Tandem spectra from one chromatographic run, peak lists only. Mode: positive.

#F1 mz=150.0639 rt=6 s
105.028 = 100;
122.019 = 35

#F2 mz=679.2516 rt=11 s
149.059 = 4;
337.105 = 40;
338.110 = 13;
339.110 = 6;
365.134 = 100;
365.239 = 4;
366.143 = 26;
367.142 = 11;
368.154 = 5;
582.612 = 4

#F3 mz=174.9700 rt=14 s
122.017 = 5;
140.956 = 5;
156.958 = 14;
157.893 = 4;
158.000 = 5;
172.975 = 7;
174.971 = 100

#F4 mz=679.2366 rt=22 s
163.071 = 4;
337.106 = 41;
338.110 = 12;
365.136 = 100;
365.182 = 6;
366.132 = 14;
367.148 = 4;
400.802 = 4;
433.906 = 4;
541.943 = 4

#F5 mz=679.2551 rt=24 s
284.966 = 4;
335.102 = 4;
337.106 = 62;
338.106 = 15;
365.136 = 100;
366.094 = 4;
366.138 = 19;
409.900 = 5;
462.962 = 5;
524.270 = 6

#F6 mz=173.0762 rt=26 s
84.957 = 7;
111.077 = 6;
144.044 = 5;
156.138 = 6;
162.006 = 13;
168.982 = 5;
173.076 = 100

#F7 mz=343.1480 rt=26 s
105.030 = 14;
163.073 = 100;
164.077 = 11;
178.904 = 9;
215.902 = 8;
257.074 = 5;
264.915 = 7;
268.959 = 5;
283.041 = 6;
326.020 = 6

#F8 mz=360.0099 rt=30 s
105.029 = 20;
157.045 = 8;
163.073 = 100;
164.076 = 7;
177.006 = 10;
179.069 = 8;
272.973 = 8;
289.163 = 8;
308.987 = 9;
332.880 = 7

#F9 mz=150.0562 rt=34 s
97.048 = 25;
105.029 = 100;
105.960 = 30;
122.017 = 54;
130.978 = 33

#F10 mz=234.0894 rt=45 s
98.085 = 100;
106.034 = 30;
185.930 = 20;
194.944 = 30;
195.018 = 20;
210.968 = 20;
215.029 = 27;
228.938 = 27;
232.094 = 31;
234.086 = 80

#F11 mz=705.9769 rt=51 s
334.198 = 8;
348.109 = 7;
355.063 = 7;
365.131 = 37;
366.139 = 19;
407.060 = 8;
644.009 = 100;
645.023 = 11;
647.040 = 9;
655.484 = 10

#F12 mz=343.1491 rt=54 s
89.052 = 5;
105.029 = 18;
163.073 = 100;
164.077 = 10;
184.069 = 5;
207.053 = 5;
242.916 = 5;
280.325 = 6;
299.020 = 5;
324.879 = 4

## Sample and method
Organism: Homo sapiens
Acquired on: maXis
Run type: standard
Study: DrugMetabolism
